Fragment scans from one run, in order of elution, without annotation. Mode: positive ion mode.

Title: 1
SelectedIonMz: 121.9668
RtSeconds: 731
msms:
- [107.0619, 96]
- [121.9655, 100]

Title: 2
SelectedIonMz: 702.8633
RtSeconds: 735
msms:
- [140.0695, 2]
- [158.9623, 18]
- [184.0742, 5]
- [226.9510, 100]
- [227.9604, 3]
- [272.8972, 3]
- [289.9084, 3]
- [291.9150, 2]
- [294.9408, 5]
- [304.9300, 2]
- [362.9247, 11]
- [451.3463, 2]
- [493.8244, 2]
- [538.8232, 2]

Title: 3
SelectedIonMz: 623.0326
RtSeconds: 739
msms:
- [125.9930, 5]
- [204.9747, 5]
- [269.9369, 4]
- [287.9494, 4]
- [289.9427, 6]
- [290.9265, 5]
- [309.9557, 5]
- [329.9537, 5]
- [331.9544, 16]
- [349.9649, 6]
- [351.9601, 10]
- [353.9547, 5]
- [373.9637, 6]
- [393.9702, 23]
- [395.9704, 4]
- [413.9747, 13]
- [415.9742, 13]
- [455.9855, 24]
- [457.9839, 7]
- [475.9919, 18]
- [477.9901, 39]
- [478.9825, 5]
- [540.0047, 100]
- [541.0075, 13]
- [558.0156, 36]
- [559.0210, 4]
- [623.0334, 94]

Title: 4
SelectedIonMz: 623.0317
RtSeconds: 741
msms:
- [269.9334, 4]
- [287.9463, 4]
- [289.9431, 5]
- [329.9558, 5]
- [331.9537, 10]
- [349.9677, 4]
- [351.9608, 7]
- [373.9652, 4]
- [393.9702, 22]
- [413.9761, 11]
- [415.9736, 14]
- [455.9876, 16]
- [457.9820, 8]
- [475.9938, 21]
- [477.9898, 40]
- [478.9838, 4]
- [540.0063, 96]
- [541.0056, 12]
- [558.0151, 30]
- [602.0228, 4]
- [623.0331, 100]

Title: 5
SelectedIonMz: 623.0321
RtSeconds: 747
msms:
- [269.9350, 4]
- [287.9478, 5]
- [289.9438, 6]
- [290.9278, 4]
- [311.9468, 3]
- [331.9534, 11]
- [351.9599, 7]
- [353.9548, 5]
- [373.9657, 4]
- [393.9711, 25]
- [395.9659, 4]
- [413.9767, 15]
- [415.9734, 13]
- [455.9867, 20]
- [457.9832, 7]
- [475.9952, 23]
- [477.9895, 37]
- [478.9871, 4]
- [494.0043, 4]
- [540.0054, 100]
- [541.0095, 11]
- [558.0178, 34]
- [559.0206, 4]
- [623.0329, 99]

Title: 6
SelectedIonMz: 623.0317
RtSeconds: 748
msms:
- [287.9464, 5]
- [289.9448, 7]
- [290.9269, 4]
- [291.9366, 4]
- [329.9589, 4]
- [331.9530, 11]
- [351.9594, 10]
- [353.9570, 5]
- [373.9636, 5]
- [393.9703, 21]
- [395.9702, 4]
- [413.9764, 14]
- [415.9732, 14]
- [455.9874, 20]
- [457.9874, 4]
- [475.9943, 21]
- [477.9896, 35]
- [478.9845, 5]
- [540.0059, 100]
- [541.0089, 11]
- [558.0166, 34]
- [559.0207, 4]
- [623.0320, 98]

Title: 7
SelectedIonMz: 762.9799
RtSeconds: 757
msms:
- [131.9804, 6]
- [261.9271, 6]
- [266.9096, 7]
- [289.9257, 7]
- [313.9553, 8]
- [331.9509, 7]
- [333.9428, 8]
- [373.9744, 6]
- [393.9742, 7]
- [435.9731, 9]
- [455.9840, 7]
- [477.9876, 9]
- [540.0057, 28]
- [544.0393, 9]
- [602.0187, 72]
- [603.1436, 7]
- [622.0298, 13]
- [662.1001, 6]
- [675.9600, 14]
- [676.9606, 8]
- [677.9641, 83]
- [678.9640, 19]
- [693.9636, 17]
- [695.9793, 100]
- [696.9839, 24]
- [705.9797, 20]
- [711.9758, 22]
- [718.9788, 12]
- [719.9539, 12]
- [721.9536, 61]
- [723.9551, 8]
- [737.9650, 6]
- [739.9630, 61]
- [740.9649, 10]
- [741.9769, 6]
- [762.9719, 7]

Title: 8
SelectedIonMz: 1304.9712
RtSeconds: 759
msms:
- [226.8954, 3]
- [228.9280, 3]
- [230.8962, 3]
- [253.9020, 4]
- [266.9152, 6]
- [278.8983, 3]
- [296.9091, 3]
- [324.9012, 4]
- [558.7838, 3]
- [622.0339, 15]
- [683.9391, 17]
- [684.9595, 7]
- [685.9415, 5]
- [701.9585, 100]
- [702.9681, 9]
- [703.9626, 49]
- [704.9564, 4]
- [705.9876, 4]
- [711.9627, 10]
- [724.9849, 9]
- [739.9692, 5]
- [877.8900, 3]
- [926.8521, 3]
- [1012.4070, 3]
- [1078.0341, 3]
- [1180.0184, 3]
- [1304.9747, 24]

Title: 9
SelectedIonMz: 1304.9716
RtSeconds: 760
msms:
- [231.0990, 3]
- [232.0253, 3]
- [266.9197, 6]
- [282.8802, 5]
- [283.8851, 4]
- [304.9349, 6]
- [360.0197, 3]
- [622.0244, 12]
- [623.0445, 6]
- [683.9526, 15]
- [685.9590, 8]
- [701.9606, 100]
- [702.9591, 15]
- [703.9590, 38]
- [704.9697, 8]
- [705.9815, 9]
- [711.9461, 5]
- [724.9617, 6]
- [874.3961, 3]
- [1304.9727, 17]

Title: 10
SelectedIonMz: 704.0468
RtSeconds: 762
msms:
- [178.9807, 7]
- [248.9107, 8]
- [253.8984, 6]
- [257.0720, 6]
- [470.6973, 6]
- [502.0256, 6]
- [524.6819, 5]
- [528.1992, 5]
- [548.6368, 6]
- [582.0228, 6]
- [582.6963, 7]
- [602.0167, 30]
- [603.0295, 9]
- [610.1802, 5]
- [622.0256, 12]
- [644.0142, 100]
- [645.0071, 19]
- [645.0515, 10]

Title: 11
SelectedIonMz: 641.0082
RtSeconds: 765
msms:
- [393.1546, 9]
- [433.0780, 9]
- [467.3716, 11]
- [551.7880, 10]
- [582.0056, 16]
- [602.0237, 100]
- [603.0351, 20]
- [622.0220, 14]
- [637.9810, 17]

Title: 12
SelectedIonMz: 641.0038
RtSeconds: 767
msms:
- [206.0368, 13]
- [466.7682, 14]
- [518.0051, 13]
- [540.0403, 20]
- [571.0837, 13]
- [602.0308, 100]
- [603.0236, 32]
- [622.0172, 25]
- [630.9962, 15]
- [641.0048, 22]

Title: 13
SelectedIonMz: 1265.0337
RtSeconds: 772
msms:
- [127.1120, 2]
- [282.8862, 3]
- [622.0318, 20]
- [623.0291, 2]
- [644.0104, 100]
- [645.0068, 14]
- [877.2493, 3]

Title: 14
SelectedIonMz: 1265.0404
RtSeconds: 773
msms:
- [331.2072, 3]
- [622.0345, 15]
- [644.0098, 100]
- [645.0174, 22]
- [654.7251, 4]
- [922.0084, 4]

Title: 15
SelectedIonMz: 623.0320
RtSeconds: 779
msms:
- [287.9479, 4]
- [289.9433, 7]
- [329.9571, 4]
- [331.9533, 9]
- [351.9590, 8]
- [353.9559, 4]
- [373.9647, 4]
- [393.9702, 19]
- [395.9666, 4]
- [413.9771, 12]
- [415.9731, 12]
- [455.9871, 18]
- [457.9829, 6]
- [475.9929, 21]
- [477.9898, 34]
- [478.9835, 4]
- [540.0057, 91]
- [541.0071, 10]
- [558.0165, 31]
- [623.0319, 100]

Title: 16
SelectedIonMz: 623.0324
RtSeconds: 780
msms:
- [269.9362, 4]
- [287.9467, 5]
- [289.9433, 7]
- [290.9265, 4]
- [331.9541, 13]
- [333.9510, 4]
- [351.9590, 7]
- [353.9537, 5]
- [393.9704, 23]
- [395.9663, 5]
- [413.9763, 14]
- [415.9728, 15]
- [455.9874, 21]
- [457.9834, 7]
- [475.9938, 22]
- [477.9894, 38]
- [540.0058, 100]
- [541.0095, 11]
- [558.0170, 34]
- [623.0319, 100]

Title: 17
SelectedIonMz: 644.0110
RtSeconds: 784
msms:
- [289.9788, 5]
- [540.0098, 9]
- [562.0128, 4]
- [582.0147, 6]
- [602.0237, 30]
- [603.0390, 5]
- [604.0327, 5]
- [606.7187, 6]
- [622.0436, 4]
- [644.0119, 100]

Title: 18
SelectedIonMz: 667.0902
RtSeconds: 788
msms:
- [331.9431, 6]
- [423.7765, 6]
- [477.9878, 8]
- [540.0136, 16]
- [547.2212, 5]
- [558.0166, 7]
- [582.0168, 12]
- [602.0300, 52]
- [605.1865, 6]
- [622.0316, 100]
- [623.0227, 11]
- [624.0288, 7]
- [651.9513, 9]

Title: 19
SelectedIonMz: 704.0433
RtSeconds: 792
msms:
- [102.9711, 6]
- [266.9063, 5]
- [364.8517, 5]
- [582.0084, 6]
- [595.9501, 5]
- [602.0175, 13]
- [622.0369, 8]
- [644.0121, 100]
- [645.0093, 21]
- [685.9771, 6]

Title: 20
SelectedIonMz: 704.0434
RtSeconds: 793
msms:
- [376.9892, 5]
- [582.0239, 9]
- [602.0157, 20]
- [603.0244, 12]
- [618.9534, 6]
- [623.0410, 9]
- [644.0134, 100]
- [645.0221, 13]
- [646.0175, 6]
- [685.9672, 6]

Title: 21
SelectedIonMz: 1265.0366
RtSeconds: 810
msms:
- [622.0283, 12]
- [644.0115, 100]
- [645.0137, 27]
- [646.0242, 5]
- [1111.9573, 4]

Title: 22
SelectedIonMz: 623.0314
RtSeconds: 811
msms:
- [269.9379, 4]
- [289.9438, 6]
- [290.9292, 4]
- [291.9412, 4]
- [329.9588, 4]
- [331.9550, 10]
- [351.9610, 8]
- [353.9572, 4]
- [373.9654, 5]
- [393.9720, 21]
- [395.9669, 5]
- [413.9774, 14]
- [415.9731, 12]
- [455.9884, 19]
- [457.9845, 7]
- [475.9960, 24]
- [477.9913, 39]
- [478.9899, 5]
- [540.0076, 98]
- [541.0123, 12]
- [558.0171, 34]
- [559.0215, 4]
- [623.0337, 100]

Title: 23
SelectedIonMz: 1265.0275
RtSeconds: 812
msms:
- [622.0344, 11]
- [644.0114, 100]
- [645.0067, 16]
- [646.0254, 4]
- [724.0027, 4]

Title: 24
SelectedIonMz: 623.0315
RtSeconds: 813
msms:
- [269.9386, 4]
- [287.9476, 5]
- [289.9448, 7]
- [290.9288, 4]
- [331.9533, 11]
- [351.9608, 10]
- [353.9556, 5]
- [373.9669, 4]
- [393.9701, 23]
- [395.9682, 4]
- [413.9772, 16]
- [415.9747, 14]
- [455.9867, 17]
- [457.9847, 6]
- [475.9938, 23]
- [477.9899, 38]
- [478.9862, 4]
- [540.0063, 100]
- [541.0098, 13]
- [558.0175, 34]
- [559.0234, 4]
- [623.0320, 97]

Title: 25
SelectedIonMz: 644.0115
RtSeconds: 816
msms:
- [228.9718, 5]
- [288.0302, 5]
- [290.9842, 5]
- [291.9367, 6]
- [393.9662, 7]
- [455.9885, 5]
- [581.9956, 6]
- [602.0219, 18]
- [603.0330, 8]
- [644.0106, 100]

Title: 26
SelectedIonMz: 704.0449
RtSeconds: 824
msms:
- [336.9294, 6]
- [562.0277, 5]
- [602.0236, 32]
- [603.0294, 4]
- [622.0317, 5]
- [644.0124, 100]
- [645.0130, 26]
- [677.9822, 6]

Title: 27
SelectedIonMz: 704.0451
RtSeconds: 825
msms:
- [517.9965, 5]
- [530.8810, 6]
- [582.0103, 5]
- [602.0233, 28]
- [644.0172, 100]
- [645.0153, 21]
- [646.0209, 4]
- [685.9630, 7]

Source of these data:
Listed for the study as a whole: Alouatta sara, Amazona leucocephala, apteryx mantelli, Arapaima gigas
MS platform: maXis
Method: Kinetex Polar C18, qTOF maXis, positive mode
Extract: methanol, 6x diluted
Study: FB-IIN-GNPS Bile acids animal extracts 88 pos
Repository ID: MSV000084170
